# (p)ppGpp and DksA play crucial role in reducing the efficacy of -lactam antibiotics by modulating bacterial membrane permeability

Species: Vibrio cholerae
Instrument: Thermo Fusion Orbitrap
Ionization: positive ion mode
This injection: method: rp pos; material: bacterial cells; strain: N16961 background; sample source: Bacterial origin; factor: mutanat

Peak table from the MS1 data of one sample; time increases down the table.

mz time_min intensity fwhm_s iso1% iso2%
206.0668 6.48 5.0e3 43 - -
243.1955 6.48 4.2e3 37 - -
181.0288 6.51 1.9e4 176 - -
225.1824 6.51 1.1e4 254 - -
417.2342 6.51 7.2e3 18 - -
165.1387 6.51 5.0e3 30 - -
172.1414 6.51 4.7e3 25 - -
255.2683 6.51 4.1e3 46 - -
168.9803 6.51 3.8e3 14 - -
181.1587 6.54 1.1e4 466 - -
173.0786 6.54 5.6e3 121 - -
257.2111 6.54 4.6e3 69 - -
216.1288 6.54 4.5e3 60 - -
220.1778 6.54 4.0e3 23 - -
285.2789 6.54 3.7e3 16 - -
149.9974 6.57 8.7e3 156 - -
159.1380 6.57 5.0e3 27 - -
196.0029 6.57 4.8e3 85 - -
110.1046 6.57 4.7e3 16 - -
345.1950 6.57 4.6e3 48 - -
350.2070 6.57 4.4e3 7 - -
327.2014 6.60 3.3e4 7 - -
458.1156 6.60 2.7e4 5 - -
372.1060 6.60 1.4e4 18 - -
237.1851 6.60 5.2e3 87 - -
144.1020 6.60 4.1e3 9 - -
365.1057 6.60 3.9e3 27 - -
617.1974 6.60 3.2e3 12 - -
205.0859 6.63 1.2e4 206 - -
131.0704 6.63 5.8e3 85 - -
152.9692 6.63 5.1e3 53 - -
189.1638 6.63 4.4e3 23 - -
86.1047 6.63 4.4e3 14 - -
168.0080 6.63 4.1e3 28 - -
144.9809 6.63 3.9e3 27 - -
213.1098 6.63 3.5e3 16 - -
152.0165 6.63 3.4e3 20 - -
148.9758 6.66 1.9e4 20 - -
205.0119 6.66 9.5e3 177 - -
115.0381 6.66 5.5e3 14 - -
597.6783 6.66 5.1e3 39 - -
137.0594 6.66 4.9e3 11 - -
223.0946 6.66 4.7e3 28 - -
313.1987 6.66 4.2e3 14 - -
195.0877 6.69 1.6e4 541 - -
141.0911 6.69 1.5e4 144 - -
243.2319 6.69 5.2e3 73 - -
289.2374 6.69 4.8e3 41 - -
139.1393 6.69 4.4e3 44 - -
621.8421 6.72 2.1e4 9 80 -
185.0785 6.72 9.2e3 14 - -
112.1203 6.72 8.9e3 195 - -
82.9450 6.72 4.5e3 12 - -
137.0594 6.72 3.9e3 11 - -
83.0493 6.72 3.8e3 16 - -
250.2013 6.75 4.4e3 27 - -
293.2882 6.75 4.3e3 19 - -
390.1114 6.75 4.1e3 32 - -
430.0884 6.75 3.8e3 30 - -
143.0703 6.78 1.5e4 39 - -
521.8167 6.78 1.4e4 7 55 -
565.3325 6.78 1.2e4 7 - -
118.0945 6.78 5.3e3 34 - -
341.2664 6.78 4.7e3 73 - -
163.1118 6.78 4.6e3 41 - -
159.1128 6.78 4.6e3 28 - -
175.0966 6.78 4.4e3 19 - -
211.1330 6.78 3.3e3 12 - -
165.0523 6.81 5.4e3 21 - -
159.0587 6.81 5.1e3 9 - -
279.2724 6.81 5.0e3 35 - -
249.1851 6.81 4.3e3 19 - -
159.9692 6.81 4.0e3 12 - -
211.0941 6.81 3.9e3 25 - -
234.9462 6.81 3.8e3 28 - -
171.0993 6.84 1.9e4 12 - -
181.0406 6.84 9.3e3 9 - -
302.1720 6.84 8.6e3 191 - -
151.9746 6.84 6.3e3 161 - -
225.1478 6.84 3.4e3 21 - -
193.1223 6.84 3.3e3 14 - -
219.1128 6.87 2.4e4 7 - -
463.2552 6.87 1.3e4 7 - -
151.0753 6.87 6.6e3 34 - -
225.1851 6.87 6.2e3 160 - -
76.0395 6.87 5.7e3 23 - -
241.2040 6.87 5.4e3 28 - -
520.1394 6.87 4.9e3 27 - -
311.2558 6.87 4.4e3 14 - -
244.8861 6.87 4.2e3 37 - -
209.0784 6.87 4.1e3 35 - -
125.0598 6.90 1.5e4 112 - -
372.1060 6.90 1.1e4 32 - -
478.1462 6.90 9.9e3 208 - -
255.1721 6.90 9.3e3 172 - -
181.1223 6.90 7.9e3 360 - -
346.1974 6.90 7.4e3 16 - -
239.0891 6.90 5.2e3 28 - -
207.1592 6.90 4.5e3 44 - -
139.0503 6.90 4.4e3 66 - -
241.1799 6.90 4.3e3 37 - -
270.2509 6.90 3.8e3 11 - -
178.9638 6.90 3.8e3 46 - -
241.2162 6.93 2.2e4 525 19 -
468.7525 6.93 1.2e4 5 - -
267.2319 6.93 3.9e3 16 - -
277.9221 6.93 3.8e3 50 - -
117.9894 6.96 9.4e3 220 - -
88.0839 6.96 8.0e3 108 - -
415.2190 6.96 4.5e3 7 - -
154.9557 6.96 4.1e3 28 - -
227.2370 6.96 3.9e3 11 - -
360.1953 6.99 1.7e4 14 - -
135.0442 6.99 1.3e4 14 - -
253.2163 6.99 9.5e3 71 - -
173.0809 6.99 7.5e3 37 - -
252.1887 6.99 3.8e3 12 - -
428.3817 6.99 3.5e3 7 - -
177.0071 7.02 7.3e3 58 - -
142.0350 7.02 4.2e3 12 - -
159.1380 7.02 4.1e3 16 - -
129.0541 7.02 3.9e3 19 - -
203.0591 7.02 3.9e3 37 - -
148.9758 7.05 2.3e4 16 - -
151.0746 7.05 6.4e3 18 - -
110.1046 7.05 4.4e3 12 - -
163.0754 7.05 3.8e3 18 - -
251.2007 7.05 3.8e3 44 - -
387.0963 7.05 3.6e3 28 - -
219.0276 7.05 3.4e3 11 - -
123.0034 7.08 9.6e3 129 - -
137.0597 7.08 5.9e3 35 - -
153.0547 7.08 5.6e3 11 - -
168.0080 7.08 5.5e3 43 - -
207.0992 7.08 4.8e3 12 - -
284.9286 7.08 4.5e3 94 - -
248.9674 7.08 4.1e3 14 - -
137.0767 7.08 4.0e3 41 - -
617.1965 7.08 3.3e3 51 - -
201.1121 7.08 3.3e3 9 - -
343.7046 7.10 2.7e4 9 - -
209.1148 7.10 2.3e4 11 - -
215.0663 7.10 4.8e3 21 - -
236.2091 7.10 4.4e3 7 - -
127.0754 7.13 2.6e4 55 - -
332.2181 7.13 1.3e4 12 - -
171.1016 7.13 9.6e3 32 - -
117.1024 7.13 5.6e3 21 - -
145.0860 7.13 4.9e3 59 - -
171.0629 7.13 4.9e3 44 - -
195.1016 7.13 4.3e3 12 - -
142.0863 7.13 3.8e3 16 - -
169.1223 7.16 1.5e4 422 - -
501.2530 7.16 1.4e4 9 - -
271.1152 7.16 5.8e3 11 - -
136.0758 7.16 5.1e3 103 - -
255.1955 7.16 5.1e3 97 - -
241.1799 7.16 4.6e3 14 - -
144.1101 7.16 3.4e3 16 - -
152.0165 7.16 3.4e3 16 - -
113.0190 7.19 7.0e3 129 - -
136.1050 7.19 6.3e3 316 - -
227.1642 7.19 5.3e3 44 - -
129.0545 7.19 5.1e3 16 - -
144.1020 7.19 3.9e3 7 - -
169.0474 7.19 3.6e3 18 - -
382.1950 7.22 1.7e4 7 - -
167.1066 7.22 1.5e4 27 - -
205.0859 7.22 1.4e4 16 - -
576.2697 7.22 7.5e3 7 - -
167.0680 7.22 6.4e3 151 - -
253.2527 7.22 6.2e3 136 - -
203.1067 7.22 4.5e3 67 - -
243.1955 7.22 4.0e3 18 - -
218.1832 7.22 4.0e3 14 - -
236.6784 7.25 1.2e4 7 - -
235.0941 7.25 7.6e3 12 - -
153.0069 7.25 5.9e3 37 - -
192.9444 7.25 5.7e3 87 - -
213.1123 7.25 4.8e3 11 - -
159.9692 7.25 4.1e3 12 - -
235.1905 7.25 4.1e3 35 - -
279.1704 7.28 1.3e4 11 - -
195.0992 7.28 5.1e3 23 - -
223.8841 7.28 4.1e3 21 - -
594.3450 7.31 1.1e4 5 - -
597.6782 7.31 6.8e3 11 - -
175.1481 7.31 3.2e3 11 - -
215.1281 7.31 3.2e3 20 - -
629.6475 7.34 1.7e4 9 - -
195.1228 7.34 6.4e3 78 - -
356.0695 7.34 5.2e3 21 - -
102.0093 7.34 4.3e3 14 - -
149.9610 7.34 3.7e3 18 - -
521.2570 7.37 2.1e4 7 - -
129.0911 7.37 1.7e4 466 - -
141.0910 7.37 1.5e4 16 - -
280.0968 7.37 4.5e3 43 - -
175.1118 7.37 3.8e3 20 - -
162.9914 7.40 3.2e4 11 - -
477.1464 7.40 3.0e4 286 - -
120.9809 7.40 1.4e4 229 - -
213.0733 7.40 1.0e4 18 - -
238.0790 7.40 6.5e3 255 - -
215.1431 7.40 6.4e3 16 - -
138.0550 7.40 6.2e3 87 - -
271.1693 7.40 4.5e3 9 - -
225.1474 7.40 3.9e3 20 - -
195.0635 7.40 3.5e3 25 - -
330.2389 7.43 9.5e3 9 - -
199.0965 7.43 5.1e3 32 - -
172.9787 7.43 4.7e3 48 - -
223.0966 7.43 4.5e3 27 - -
161.0961 7.43 4.4e3 14 - -
279.2724 7.43 4.2e3 27 - -
122.0894 7.43 3.9e3 18 - -
219.0276 7.43 3.6e3 12 - -
217.1071 7.46 2.7e4 9 - -
288.2251 7.46 7.9e3 332 - -
225.1122 7.46 5.7e3 7 - -
225.0605 7.46 5.7e3 21 - -
157.1588 7.46 5.0e3 14 - -
292.2200 7.46 4.2e3 30 - -
217.0471 7.49 9.6e3 12 - -
279.1204 7.49 7.8e3 35 - -
265.1047 7.49 5.4e3 9 - -
195.0652 7.49 4.3e3 7 - -
206.0668 7.49 4.1e3 27 - -
212.0530 7.49 4.1e3 12 - -
250.1034 7.49 3.8e3 14 - -
279.1703 7.52 8.0e3 7 - -
145.1224 7.52 4.6e3 18 - -
277.0959 7.52 4.3e3 30 - -
252.1887 7.52 4.2e3 32 - -
103.0061 7.52 4.0e3 34 - -
123.0918 7.52 3.8e3 18 - -
303.2017 7.52 3.5e3 23 - -
164.9795 7.52 3.4e3 16 - -
496.2734 7.55 3.3e4 5 - -
667.7227 7.55 1.7e4 7 - -
132.0656 7.55 8.2e3 255 - -
302.2075 7.55 6.5e3 11 - -
365.1056 7.55 4.3e3 23 - -
320.2877 7.55 4.1e3 27 - -
179.0681 7.55 4.0e3 21 - -
560.3279 7.58 1.6e4 7 - -
151.0749 7.58 5.6e3 30 - -
209.0785 7.58 5.6e3 41 - -
229.1799 7.58 5.4e3 12 - -
313.1986 7.58 4.6e3 41 - -
299.2469 7.58 4.4e3 25 - -
342.2388 7.61 1.0e4 7 - -
191.0679 7.61 8.4e3 27 - -
129.0545 7.61 4.6e3 37 - -
179.1043 7.61 4.2e3 18 - -
196.0029 7.61 3.7e3 12 - -
141.0139 7.64 1.7e4 149 - -
148.9758 7.64 1.6e4 20 - -
313.2141 7.64 6.2e3 113 - -
205.1224 7.64 5.8e3 67 - -
153.0911 7.67 1.7e4 113 - -
453.5783 7.67 7.8e3 21 - -
308.8618 7.67 5.0e3 27 - -
129.0534 7.67 4.5e3 19 - -
198.0373 7.67 4.5e3 9 - -
277.1048 7.67 3.9e3 11 - -
262.0744 7.70 1.3e4 7 - -
607.0062 7.70 6.0e3 12 - -
201.1122 7.70 5.1e3 34 - -
167.1066 7.73 1.5e4 7 - -
299.1264 7.73 8.2e3 50 - -
253.2163 7.73 6.8e3 37 - -
302.1445 7.73 5.9e3 80 - -
147.0139 7.73 5.8e3 41 - -
118.0945 7.73 4.4e3 41 - -
141.0659 7.73 4.3e3 30 - -
305.2516 7.73 3.7e3 12 - -
606.6726 7.75 1.2e4 9 - -
431.5651 7.75 1.1e4 14 - -
157.0859 7.75 1.0e4 250 - -
203.1278 7.75 9.9e3 14 - -
121.0165 7.75 8.9e3 223 - -
171.1014 7.75 8.7e3 12 - -
241.1799 7.75 4.8e3 27 - -
166.0863 7.75 3.7e3 12 - -
568.8194 7.78 3.0e4 7 - -
183.0628 7.78 2.9e4 9 - -
142.9493 7.78 7.3e3 27 - -
213.1486 7.78 5.7e3 37 - -
185.1900 7.78 4.0e3 18 - -
195.1016 7.78 3.8e3 18 - -
273.2425 7.81 1.2e4 350 - -
155.0703 7.81 6.4e3 64 - -
137.0296 7.81 5.5e3 240 - -
221.0785 7.81 5.0e3 20 - -
103.0062 7.81 4.5e3 14 - -
207.1591 7.81 4.1e3 16 - -
177.1122 7.84 2.1e4 12 - -
374.2286 7.84 1.8e4 9 - -
146.0812 7.84 5.3e3 186 - -
165.9255 7.84 5.2e3 92 - -
155.0295 7.87 3.0e4 161 - -
344.2545 7.87 3.0e4 9 - -
218.0281 7.87 1.1e4 18 - -
131.1068 7.87 9.8e3 9 - -
394.3470 7.87 5.9e3 245 - -
216.1288 7.87 4.9e3 21 - -
674.8592 7.90 2.0e4 7 - -
193.0836 7.90 1.8e4 9 - -
205.0472 7.90 1.3e4 9 - -
872.0522 7.90 8.9e3 9 - -
250.9031 7.90 7.3e3 121 - -
307.1905 7.90 5.4e3 21 - -
137.0594 7.90 5.3e3 25 - -
341.2665 7.90 4.7e3 7 - -
697.3621 7.93 2.1e4 7 - -
360.1756 7.93 1.6e4 7 - -
357.6980 7.93 1.6e4 7 - -
122.0094 7.93 8.2e3 21 - -
175.1329 7.93 7.7e3 286 - -
177.0317 7.93 5.4e3 7 - -
207.0992 7.96 2.1e4 9 - -
659.7252 7.96 1.5e4 9 63 -
225.1108 7.96 1.1e4 11 - -
185.1173 7.96 1.0e4 23 - -
189.0887 7.96 9.1e3 11 - -
91.0391 7.96 8.8e3 245 - -
305.2687 7.96 8.7e3 376 - -
341.1573 7.96 7.8e3 7 - -
179.1062 7.96 6.0e3 28 - -
150.0156 7.96 5.3e3 53 - -
151.1482 7.96 4.4e3 11 - -
108.0809 7.96 4.4e3 16 - -
137.0767 7.96 4.3e3 18 - -
144.9482 7.96 4.1e3 34 - -
107.9669 7.99 2.9e4 204 - -
247.0941 7.99 1.7e4 7 - -
378.2389 7.99 1.5e4 11 - -
293.0997 7.99 1.3e4 9 - -
271.1178 7.99 9.5e3 7 - -
340.1781 7.99 8.9e3 7 - -
469.0992 7.99 5.8e3 37 - -
355.2822 7.99 4.9e3 27 - -
169.0472 7.99 4.3e3 37 - -
223.0967 7.99 3.1e3 14 - -
379.7110 8.02 2.7e4 5 - -
382.1887 8.02 2.3e4 5 - -
360.2069 8.02 1.7e4 5 - -
329.1572 8.02 1.5e4 16 - -
240.1651 8.02 1.4e4 231 - -
117.1023 8.02 5.4e3 44 - -
179.0679 8.02 4.5e3 12 - -
213.1123 8.02 4.4e3 27 - -
141.0910 8.05 2.2e4 21 - -
347.2041 8.05 2.0e4 9 - -
129.0303 8.05 2.0e4 129 - -
107.0857 8.05 1.5e4 51 - -
325.2222 8.05 9.8e3 9 - -
211.0941 8.05 7.8e3 21 - -
224.1338 8.05 7.6e3 7 - -
165.1275 8.05 5.4e3 21 - -
866.7201 8.08 1.7e4 7 103 -
358.2702 8.08 1.1e4 9 - -
185.0807 8.08 8.1e3 18 - -
209.0785 8.08 5.7e3 14 - -
142.0350 8.08 5.7e3 43 - -
212.0530 8.08 4.9e3 25 - -
149.0961 8.11 1.5e4 12 - -
288.2534 8.11 1.4e4 12 - -
501.2597 8.11 1.0e4 9 - -
498.7816 8.11 1.0e4 9 - -
153.0542 8.11 1.0e4 11 - -
520.1392 8.11 7.0e3 28 - -
257.1363 8.11 6.4e3 76 - -
299.1490 8.14 2.6e4 9 - -
520.7950 8.14 2.0e4 11 53 -
523.2726 8.14 1.9e4 11 56 -
141.0911 8.14 1.8e4 23 - -
501.2907 8.14 1.8e4 7 - -
145.1224 8.14 6.8e3 12 - -
81.0530 8.14 6.0e3 32 - -
159.1016 8.14 4.3e3 7 - -
441.3073 8.17 1.1e4 9 - -
181.0836 8.17 8.9e3 59 - -
540.3304 8.17 8.0e3 7 - -
545.2856 8.20 3.0e4 9 40 -
542.8081 8.20 2.4e4 9 51 -
523.3037 8.20 1.8e4 9 71 -
164.1046 8.20 1.5e4 21 - -
262.2378 8.20 1.4e4 7 - -
244.2272 8.20 1.1e4 25 - -
169.0860 8.20 8.5e3 89 - -
311.2557 8.20 5.7e3 53 - -
128.1071 8.20 5.7e3 115 - -
198.0373 8.20 5.1e3 9 - -
206.0668 8.20 5.1e3 25 - -
273.1672 8.23 2.0e4 21 - -
333.3000 8.23 1.3e4 385 - -
100.1122 8.23 7.5e3 174 - -
317.2437 8.23 6.5e3 11 - -
